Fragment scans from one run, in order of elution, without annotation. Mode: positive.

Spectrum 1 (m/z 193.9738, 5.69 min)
87.0921 (74), 108.9615 (134), 111.9686 (517), 129.9791 (170), 130.0169 (194), 135.0442 (211), 141.9707 (114), 151.0113 (159), 152.9478 (92), 153.0274 (999), 169.0224 (200), 170.9584 (123), 170.9733 (178), 171.0379 (936)

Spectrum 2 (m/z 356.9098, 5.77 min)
90.9772 (999), 220.9346 (843), 288.9220 (377)

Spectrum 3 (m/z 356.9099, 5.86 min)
90.9772 (999), 220.9346 (851), 259.1193 (26), 288.8898 (24), 288.9221 (425), 307.0661 (36), 313.7042 (24)

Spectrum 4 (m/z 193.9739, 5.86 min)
108.9614 (193), 111.9688 (578), 129.9790 (218), 130.0170 (181), 135.0442 (221), 141.9705 (111), 151.0120 (98), 152.9477 (85), 153.0275 (801), 153.0404 (107), 169.0222 (246), 170.9586 (129), 170.9733 (208), 171.0380 (999)

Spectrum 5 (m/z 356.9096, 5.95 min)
90.9772 (999), 220.9346 (818), 288.9220 (370), 313.7010 (22)

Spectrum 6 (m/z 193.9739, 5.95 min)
108.9614 (172), 111.9687 (582), 129.9788 (243), 130.0167 (146), 135.0442 (231), 141.9704 (121), 151.0117 (134), 152.9480 (123), 153.0275 (918), 153.0406 (120), 169.0225 (245), 170.9582 (139), 170.9733 (213), 171.0379 (999)

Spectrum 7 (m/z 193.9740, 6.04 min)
108.9614 (199), 111.9687 (549), 129.9789 (260), 130.0170 (186), 135.0443 (290), 141.9706 (148), 151.0123 (143), 152.9475 (155), 153.0276 (855), 153.0406 (163), 169.0222 (181), 170.9584 (112), 170.9733 (218), 171.0379 (999)

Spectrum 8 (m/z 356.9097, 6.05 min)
90.9772 (999), 220.9346 (771), 288.9220 (367)

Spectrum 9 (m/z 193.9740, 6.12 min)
108.9615 (242), 111.9687 (620), 129.9790 (286), 130.0170 (177), 135.0439 (261), 141.9707 (148), 151.0118 (139), 152.9474 (135), 153.0275 (999), 153.0407 (173), 169.0221 (195), 170.9584 (165), 170.9733 (234), 171.0380 (985)

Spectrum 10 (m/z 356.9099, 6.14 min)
90.9772 (999), 220.9346 (811), 288.9220 (374)

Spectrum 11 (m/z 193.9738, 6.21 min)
108.9613 (161), 111.9688 (670), 129.9790 (250), 130.0170 (137), 135.0443 (263), 141.9707 (146), 151.0113 (154), 152.9480 (110), 153.0275 (901), 153.0404 (148), 169.0222 (205), 170.9581 (129), 170.9733 (215), 171.0378 (999)

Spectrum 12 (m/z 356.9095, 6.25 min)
90.9771 (999), 220.9345 (835), 288.9219 (397)

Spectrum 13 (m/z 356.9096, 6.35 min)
90.9772 (999), 220.9346 (812), 288.9222 (319)

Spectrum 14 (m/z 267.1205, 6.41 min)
98.9847 (30), 127.0994 (102), 154.1100 (343), 226.0679 (54), 267.1203 (999)

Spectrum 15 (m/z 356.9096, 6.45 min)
90.9772 (999), 158.9653 (23), 220.9346 (770), 288.9219 (396), 288.9532 (25)

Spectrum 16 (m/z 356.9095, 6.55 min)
90.9772 (999), 220.9346 (899), 288.9221 (344), 313.6723 (25)

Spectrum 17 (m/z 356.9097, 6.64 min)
89.0602 (23), 90.9772 (999), 220.9346 (835), 275.1234 (21), 288.9220 (366)

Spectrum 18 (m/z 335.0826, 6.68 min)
253.0168 (999), 254.0246 (538), 271.0274 (46), 308.0715 (455), 335.0824 (991)

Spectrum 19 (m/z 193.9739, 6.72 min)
108.9615 (202), 111.9687 (772), 129.9792 (303), 130.0168 (201), 135.0443 (286), 141.9709 (187), 151.0118 (134), 152.9478 (155), 153.0275 (694), 153.0407 (181), 169.0221 (187), 170.9586 (151), 170.9734 (245), 171.0380 (999)

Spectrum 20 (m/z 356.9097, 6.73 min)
89.0606 (24), 90.9772 (999), 220.9345 (933), 288.9221 (411), 313.6742 (21), 313.7071 (28)

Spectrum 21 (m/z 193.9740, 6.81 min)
108.9615 (244), 111.9688 (800), 129.9790 (299), 130.0168 (236), 135.0442 (343), 141.9709 (165), 151.0116 (140), 152.9476 (122), 153.0275 (895), 153.0408 (184), 169.0222 (183), 170.9584 (146), 170.9734 (241), 171.0379 (999)

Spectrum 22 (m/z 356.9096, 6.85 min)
90.9772 (999), 220.9344 (748), 288.9218 (334), 313.6968 (21)

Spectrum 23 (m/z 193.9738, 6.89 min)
108.9613 (210), 111.9686 (790), 129.9790 (318), 130.0170 (245), 135.0443 (313), 141.9706 (117), 151.0117 (134), 152.9482 (119), 153.0273 (952), 153.0404 (241), 169.0225 (145), 170.9584 (215), 170.9732 (239), 171.0379 (999)

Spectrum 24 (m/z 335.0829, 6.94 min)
105.0703 (485), 236.0137 (258), 243.1355 (34), 253.0167 (999), 254.0246 (599), 267.0944 (20), 284.9426 (21), 294.0446 (25), 313.6718 (27), 313.7041 (31), 335.0830 (312)

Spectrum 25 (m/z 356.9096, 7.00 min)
90.9772 (999), 220.9345 (788), 288.9220 (366), 313.6920 (21)

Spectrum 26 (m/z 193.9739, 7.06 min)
108.9613 (200), 111.9687 (780), 129.9790 (360), 130.0171 (250), 135.0443 (290), 141.9704 (141), 151.0118 (115), 152.9474 (203), 153.0274 (999), 153.0404 (215), 169.0224 (221), 170.9584 (190), 170.9731 (261), 171.0378 (974)

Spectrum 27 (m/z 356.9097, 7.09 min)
90.9772 (999), 220.9346 (840), 288.9221 (374)

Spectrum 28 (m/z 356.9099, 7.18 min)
89.0603 (28), 90.9772 (999), 220.9346 (881), 288.9218 (383)

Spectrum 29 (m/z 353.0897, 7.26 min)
80.9486 (354), 90.9772 (690), 99.9265 (165), 158.9648 (212), 237.9961 (165), 263.8992 (147), 265.9119 (157), 288.9306 (224), 306.9103 (180), 353.0908 (999)

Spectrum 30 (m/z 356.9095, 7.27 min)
90.9772 (999), 132.0450 (58), 133.0476 (35), 164.0705 (230), 165.0742 (197), 220.9346 (813), 288.9220 (324)

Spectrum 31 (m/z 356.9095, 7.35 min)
90.9772 (999), 158.9645 (20), 220.9345 (914), 288.9218 (422), 313.6817 (27)

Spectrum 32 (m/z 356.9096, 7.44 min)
90.9772 (999), 220.9346 (885), 288.9222 (346), 313.6981 (28)

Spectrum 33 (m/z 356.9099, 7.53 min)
90.9772 (999), 220.9346 (906), 288.9219 (415), 313.6916 (26)

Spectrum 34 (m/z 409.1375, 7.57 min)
87.0449 (21), 90.9771 (36), 100.0471 (20), 127.9493 (19), 167.1576 (18), 185.1040 (20), 273.1431 (159), 279.1120 (23), 313.6812 (30), 323.1004 (693), 349.1170 (43), 353.1868 (23), 391.1954 (20), 409.1373 (999)

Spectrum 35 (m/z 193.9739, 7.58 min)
108.9614 (234), 111.9688 (874), 129.9791 (372), 130.0166 (281), 135.0441 (386), 141.9705 (168), 142.9784 (99), 152.9478 (160), 153.0274 (830), 153.0407 (204), 169.0219 (200), 170.9587 (158), 170.9733 (230), 171.0378 (999)

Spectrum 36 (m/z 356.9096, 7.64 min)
90.9771 (999), 220.9344 (809), 288.9218 (411)

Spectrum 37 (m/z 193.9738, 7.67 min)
108.9613 (195), 111.9687 (999), 129.9790 (477), 130.0169 (258), 135.0440 (407), 141.9701 (168), 151.0119 (142), 152.9480 (171), 153.0274 (836), 153.0405 (265), 169.0223 (233), 170.9587 (172), 170.9734 (226), 171.0378 (889)

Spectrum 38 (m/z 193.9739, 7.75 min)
108.9614 (188), 111.9687 (978), 125.9640 (127), 129.9791 (402), 130.0170 (327), 135.0440 (435), 141.9704 (166), 152.9475 (199), 153.0274 (838), 153.0407 (324), 169.0221 (243), 170.9579 (209), 170.9732 (368), 171.0377 (999)

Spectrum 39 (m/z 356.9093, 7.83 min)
90.9771 (999), 220.9344 (802), 288.9220 (385), 313.6797 (27)

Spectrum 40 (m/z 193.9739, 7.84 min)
108.9614 (230), 111.9687 (999), 129.9792 (435), 130.0168 (326), 135.0440 (385), 141.9705 (196), 151.0116 (152), 152.9482 (184), 153.0273 (880), 153.0405 (318), 169.0221 (156), 170.9581 (212), 170.9732 (234), 171.0378 (993)

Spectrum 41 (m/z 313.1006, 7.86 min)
84.9602 (45), 174.9002 (41), 183.0678 (56), 192.9109 (67), 213.0243 (286), 214.0321 (130), 220.9063 (57), 231.0350 (73), 235.0866 (56), 248.9006 (163), 265.1334 (96), 266.9110 (109), 296.0986 (29), 313.1004 (999)

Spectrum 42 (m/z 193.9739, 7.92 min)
108.9613 (257), 111.9687 (999), 129.9790 (365), 130.0168 (246), 135.0441 (394), 141.9703 (157), 151.0117 (162), 152.9472 (228), 153.0274 (893), 153.0403 (226), 169.0221 (193), 170.9587 (157), 170.9731 (371), 171.0378 (947)

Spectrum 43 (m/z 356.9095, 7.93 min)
90.9771 (999), 220.9344 (816), 288.9214 (389), 313.6816 (26)

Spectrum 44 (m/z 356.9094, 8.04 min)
90.9772 (999), 220.9345 (845), 288.9220 (349), 339.2291 (21)

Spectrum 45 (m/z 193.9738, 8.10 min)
108.9613 (210), 111.9687 (999), 129.9792 (365), 130.0169 (315), 135.0441 (338), 141.9702 (127), 151.0118 (147), 152.9471 (178), 153.0274 (664), 153.0407 (216), 169.0221 (146), 170.9581 (179), 170.9730 (250), 171.0378 (805)

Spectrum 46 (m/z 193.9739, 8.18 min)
108.9615 (206), 111.9686 (999), 129.9792 (318), 130.0169 (265), 135.0441 (447), 141.9703 (158), 151.0109 (81), 152.9483 (171), 153.0274 (714), 153.0405 (272), 169.0218 (93), 170.9585 (143), 170.9733 (235), 171.0378 (791)

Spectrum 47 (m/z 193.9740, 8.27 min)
108.9617 (205), 111.9688 (999), 129.9790 (412), 130.0167 (322), 135.0443 (312), 141.9709 (140), 142.9785 (91), 152.9482 (140), 153.0274 (718), 153.0407 (295), 169.0221 (152), 170.9584 (180), 170.9731 (194), 171.0378 (810)

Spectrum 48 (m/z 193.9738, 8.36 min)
108.9616 (194), 111.9687 (999), 129.9791 (380), 130.0169 (237), 135.0442 (381), 141.9704 (177), 151.0116 (144), 152.9481 (128), 153.0275 (498), 153.0408 (268), 169.0224 (121), 170.9583 (155), 170.9734 (194), 171.0379 (779)

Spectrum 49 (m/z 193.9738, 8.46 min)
108.9614 (224), 111.9686 (999), 129.9791 (351), 130.0170 (250), 135.0441 (438), 141.9709 (173), 151.0123 (144), 152.9472 (101), 153.0279 (655), 153.0411 (333), 169.0226 (139), 170.9585 (160), 170.9736 (266), 171.0377 (772)

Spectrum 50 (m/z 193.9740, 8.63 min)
108.9616 (225), 111.9686 (999), 129.9791 (478), 130.0170 (308), 135.0441 (489), 141.9705 (159), 151.0119 (106), 152.9476 (197), 153.0274 (930), 153.0407 (354), 169.0218 (138), 170.9585 (135), 170.9733 (262), 171.0377 (991)

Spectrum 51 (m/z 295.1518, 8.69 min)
81.0706 (12), 90.9772 (515), 95.0859 (15), 109.1018 (14), 158.9640 (268), 193.1222 (47), 221.1174 (63), 226.9517 (58), 239.0893 (38), 239.1280 (32), 277.2151 (19), 295.1516 (999)

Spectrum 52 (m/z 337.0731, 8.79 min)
90.9772 (26), 121.1013 (32), 337.0741 (999)

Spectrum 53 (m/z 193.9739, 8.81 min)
108.9615 (272), 111.9686 (999), 129.9790 (302), 130.0169 (226), 135.0439 (371), 141.9705 (137), 142.9784 (98), 152.9481 (92), 153.0275 (681), 153.0408 (357), 169.0226 (152), 170.9585 (123), 170.9732 (165), 171.0377 (700)

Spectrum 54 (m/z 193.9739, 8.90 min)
108.9613 (273), 111.9687 (999), 129.9790 (414), 130.0169 (325), 135.0439 (432), 141.9707 (112), 142.9782 (127), 152.9488 (135), 153.0275 (655), 153.0406 (262), 169.0223 (163), 170.9580 (169), 170.9731 (186), 171.0379 (832)

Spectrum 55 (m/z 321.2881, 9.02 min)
79.9820 (13), 303.1413 (44), 321.2881 (999)

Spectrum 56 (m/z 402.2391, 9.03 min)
150.0553 (126), 164.0711 (61), 251.0929 (50), 298.1592 (287), 299.1505 (40), 313.1672 (41), 316.1707 (69), 343.2169 (383), 361.2274 (999)

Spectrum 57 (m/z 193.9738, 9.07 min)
108.9614 (226), 111.9687 (999), 129.9790 (366), 130.0166 (253), 135.0439 (422), 141.9703 (102), 151.0114 (125), 152.9478 (124), 153.0274 (594), 153.0407 (398), 169.0226 (146), 170.9584 (115), 170.9731 (178), 171.0377 (626)

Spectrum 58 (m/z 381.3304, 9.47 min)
82.0564 (7), 113.0170 (14), 129.0480 (114), 131.0272 (26), 145.0428 (151), 176.1333 (8), 207.1679 (7), 347.2876 (24), 363.3188 (70), 365.2988 (37), 381.3294 (999)

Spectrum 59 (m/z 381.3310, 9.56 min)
93.9199 (6), 95.0164 (10), 113.0174 (11), 129.0482 (118), 131.0272 (17), 145.0429 (153), 147.0224 (9), 161.0434 (6), 345.2771 (11), 347.2878 (24), 359.7068 (7), 363.3188 (64), 365.2990 (36), 381.3297 (999)

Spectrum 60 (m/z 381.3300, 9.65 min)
113.0168 (11), 129.0480 (115), 131.0273 (23), 145.0429 (155), 147.0220 (11), 192.8909 (5), 237.2843 (6), 345.2719 (8), 347.2881 (22), 360.9026 (6), 361.2982 (5), 363.3192 (60), 365.2986 (34), 381.3297 (999)

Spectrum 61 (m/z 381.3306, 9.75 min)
95.0163 (8), 99.9705 (5), 113.0170 (8), 129.0480 (128), 131.0273 (14), 145.0428 (162), 147.0226 (6), 282.2797 (7), 325.1819 (5), 347.2866 (24), 363.3198 (62), 365.2992 (38), 381.3296 (999)

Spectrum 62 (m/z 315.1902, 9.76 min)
143.8772 (24), 147.0810 (26), 187.1115 (61), 250.9004 (32), 269.1005 (71), 315.1906 (999)

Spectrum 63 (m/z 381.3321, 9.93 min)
81.0707 (7), 89.0602 (6), 95.0860 (7), 113.0170 (13), 129.0480 (124), 131.0275 (21), 145.0428 (196), 147.0221 (14), 345.2726 (7), 347.2888 (26), 363.3203 (69), 365.2993 (36), 381.3298 (999)

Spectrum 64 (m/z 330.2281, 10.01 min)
137.0084 (30), 153.0034 (205), 155.0190 (178), 171.0139 (999), 194.0298 (41), 221.1022 (91), 223.1181 (97), 239.1128 (394), 262.1286 (26), 289.2006 (37), 307.2117 (245)

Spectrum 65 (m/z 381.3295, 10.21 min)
113.0167 (11), 129.0480 (120), 131.0273 (25), 145.0428 (152), 147.0223 (10), 345.2731 (5), 347.2877 (25), 363.3189 (67), 365.2987 (36), 381.3296 (999)

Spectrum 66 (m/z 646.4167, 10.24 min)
99.0445 (263), 187.0754 (340), 215.0702 (671), 233.0808 (295), 277.1070 (589), 289.1434 (423), 305.1019 (999), 317.1383 (294), 351.1079 (315), 351.1793 (307), 379.1749 (380), 435.2379 (286), 453.2485 (379), 481.2434 (288)

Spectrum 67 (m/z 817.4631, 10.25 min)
120.9664 (157), 164.0083 (128), 313.2737 (76), 314.2766 (78), 325.2159 (624), 347.1966 (68), 407.2204 (118), 433.2325 (81), 434.2370 (51), 476.2764 (48), 477.2797 (52), 676.5557 (57), 725.5314 (93), 817.4648 (999)

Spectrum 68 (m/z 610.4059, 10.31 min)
200.9530 (42), 220.0966 (67), 248.0919 (78), 265.1909 (64), 293.1860 (49), 321.1809 (320), 322.1651 (144), 339.1894 (79), 375.1924 (121), 395.2541 (999), 449.2645 (155), 469.3277 (74), 523.3391 (197), 539.3697 (177)

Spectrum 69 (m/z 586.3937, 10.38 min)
81.0097 (68), 164.0587 (77), 164.0715 (291), 183.0608 (67), 192.0659 (250), 196.1388 (78), 210.0767 (105), 238.1450 (201), 266.1383 (371), 294.1331 (593), 340.2120 (163), 368.2061 (999), 442.2798 (399), 586.4014 (711)

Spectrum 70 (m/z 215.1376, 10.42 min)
95.0162 (6), 115.0124 (12), 131.0449 (6), 133.0229 (68), 147.0385 (292), 149.0175 (16), 192.0184 (12), 199.1062 (116), 215.1378 (999)

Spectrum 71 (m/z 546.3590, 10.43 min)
81.0706 (63), 90.9772 (44), 111.0451 (42), 149.0601 (108), 195.0656 (114), 216.9226 (40), 223.1329 (199), 251.1275 (313), 269.1382 (77), 279.1235 (71), 297.1327 (66), 325.2008 (999), 353.1947 (154), 427.2699 (211)

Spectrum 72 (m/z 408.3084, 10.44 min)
81.0191 (957), 94.0268 (395), 108.0424 (85), 136.0733 (116), 150.0890 (147), 164.1047 (161), 178.1203 (165), 192.1358 (135), 206.1516 (153), 221.1750 (341), 236.1620 (83), 248.1620 (91), 250.1777 (999), 266.1725 (292)

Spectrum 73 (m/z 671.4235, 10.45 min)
91.0398 (28), 151.0729 (41), 360.2145 (829), 407.2404 (765), 671.4240 (999)

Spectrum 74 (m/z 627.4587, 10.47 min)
169.0495 (179), 204.1381 (180), 230.1175 (443), 232.1329 (521), 248.1283 (104), 258.1113 (116), 260.1281 (166), 276.1233 (541), 294.1331 (213), 304.1176 (311), 322.1284 (999), 350.1238 (89), 378.1912 (613), 508.3264 (274)

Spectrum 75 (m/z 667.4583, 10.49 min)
217.1335 (53), 231.1126 (58), 245.1284 (397), 273.1233 (201), 291.1337 (58), 305.1859 (52), 319.2016 (65), 333.1808 (128), 347.1965 (329), 375.1914 (481), 393.2017 (55), 421.2692 (142), 449.2646 (999), 523.3380 (328)

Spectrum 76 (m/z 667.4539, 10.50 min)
217.1334 (42), 231.1132 (47), 245.1285 (322), 273.1233 (193), 291.1340 (56), 317.1850 (58), 319.2012 (84), 333.1814 (101), 347.1965 (316), 375.1917 (390), 393.2019 (51), 421.2704 (184), 449.2647 (999), 523.3382 (348)

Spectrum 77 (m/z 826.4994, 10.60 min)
88.9979 (108), 162.9074 (21), 329.2425 (570), 429.1592 (17), 430.1752 (17), 432.1913 (237), 446.1705 (19), 450.2015 (59), 456.1913 (36), 461.1963 (19), 473.2197 (17), 476.2180 (43), 753.4704 (47), 826.4994 (999)

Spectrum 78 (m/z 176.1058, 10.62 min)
82.0531 (77), 93.0452 (39), 94.0530 (133), 95.0609 (37), 108.0686 (42), 109.0399 (21), 134.0714 (431), 135.0791 (999), 153.0896 (41), 176.1057 (451)

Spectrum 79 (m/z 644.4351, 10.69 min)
125.0235 (999), 201.0546 (395), 203.0704 (529), 219.0653 (493), 221.0808 (602), 247.0601 (736), 275.1276 (529), 277.1434 (279), 293.0657 (377), 303.1225 (671), 305.1381 (297), 321.1335 (342), 377.1958 (581), 479.2638 (473)

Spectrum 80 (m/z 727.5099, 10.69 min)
256.1330 (373), 284.1280 (999), 286.1436 (561), 302.1385 (648), 312.1228 (311), 330.1335 (794), 348.1441 (453), 358.2003 (258), 376.1389 (651), 386.1961 (380), 394.1496 (644), 404.2066 (325), 450.2122 (356), 506.2761 (282)

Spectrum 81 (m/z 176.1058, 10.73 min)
82.0531 (79), 93.0452 (42), 94.0530 (130), 95.0608 (42), 108.0685 (43), 109.0399 (22), 134.0713 (437), 135.0791 (999), 153.0895 (44), 176.1056 (444)

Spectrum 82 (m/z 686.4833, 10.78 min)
187.0753 (289), 215.0702 (733), 233.0809 (326), 243.0649 (228), 261.0756 (320), 289.1432 (801), 307.0811 (339), 317.1382 (761), 335.1488 (234), 363.2162 (439), 381.1544 (261), 391.2114 (999), 437.2168 (248), 465.2851 (260)

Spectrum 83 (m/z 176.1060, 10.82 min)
82.0531 (79), 93.0452 (45), 94.0530 (145), 95.0608 (41), 108.0685 (46), 109.0399 (24), 134.0714 (459), 135.0791 (999), 153.0896 (40), 176.1057 (423)

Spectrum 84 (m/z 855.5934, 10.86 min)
310.1435 (363), 328.1541 (183), 338.1385 (535), 356.1490 (516), 374.1596 (193), 384.1440 (707), 402.1545 (999), 420.1653 (198), 430.1494 (199), 440.2067 (156), 448.1600 (506), 458.2173 (401), 504.2229 (340), 514.2800 (306)

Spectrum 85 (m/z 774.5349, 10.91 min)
229.0858 (568), 257.0807 (999), 275.0912 (474), 303.0862 (631), 321.0968 (890), 331.1539 (409), 339.1072 (272), 359.1487 (400), 367.1024 (405), 377.1593 (614), 405.2270 (289), 423.1647 (375), 433.2220 (749), 507.2954 (377)

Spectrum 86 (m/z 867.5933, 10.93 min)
322.1436 (480), 350.1386 (665), 352.1543 (195), 368.1490 (539), 386.1594 (209), 396.1442 (623), 414.1546 (999), 424.2117 (191), 432.1650 (228), 452.2069 (188), 460.1602 (525), 470.2177 (427), 516.2230 (344), 526.2800 (389)

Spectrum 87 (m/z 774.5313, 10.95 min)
201.0909 (143), 229.0860 (646), 257.0809 (999), 275.0915 (208), 303.0862 (213), 303.1590 (184), 321.0968 (134), 331.1541 (391), 359.1491 (253), 377.1595 (132), 405.2277 (386), 433.2223 (423), 479.3000 (179), 507.2956 (371)

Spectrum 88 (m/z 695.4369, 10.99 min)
213.0906 (239), 227.0703 (205), 241.0858 (740), 259.0965 (172), 269.0806 (999), 287.0911 (330), 315.0863 (533), 315.1588 (151), 333.0968 (458), 343.1536 (343), 371.1493 (256), 389.1598 (283), 417.2268 (212), 445.2223 (358)

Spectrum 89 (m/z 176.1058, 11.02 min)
82.0531 (63), 93.0452 (40), 94.0530 (138), 95.0608 (35), 108.0685 (46), 109.0399 (25), 134.0713 (438), 135.0791 (999), 153.0895 (41), 176.1056 (426)

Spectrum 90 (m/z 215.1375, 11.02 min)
115.0123 (13), 133.0229 (68), 133.0636 (21), 147.0385 (259), 147.0664 (8), 149.0179 (17), 173.0822 (36), 174.0772 (23), 174.0901 (104), 188.0927 (8), 188.1070 (10), 192.0189 (142), 199.1062 (107), 215.1376 (999)

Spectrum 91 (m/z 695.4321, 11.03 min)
213.0911 (206), 227.0695 (185), 241.0860 (682), 259.0964 (119), 269.0807 (999), 287.0917 (232), 315.0859 (161), 315.1587 (180), 333.0977 (127), 343.1536 (377), 371.1497 (157), 389.1588 (93), 417.2274 (237), 445.2222 (177)

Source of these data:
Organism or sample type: Mus musculus
Mass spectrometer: Q Exactive
Study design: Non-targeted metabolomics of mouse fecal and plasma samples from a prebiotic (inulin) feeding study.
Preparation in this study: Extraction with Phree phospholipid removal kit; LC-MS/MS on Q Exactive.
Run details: treatment: inulin prebiotic; extract: Phree phospholipid removal kit; material: plasma
Study: Plasma and Fecal Samples
Accession: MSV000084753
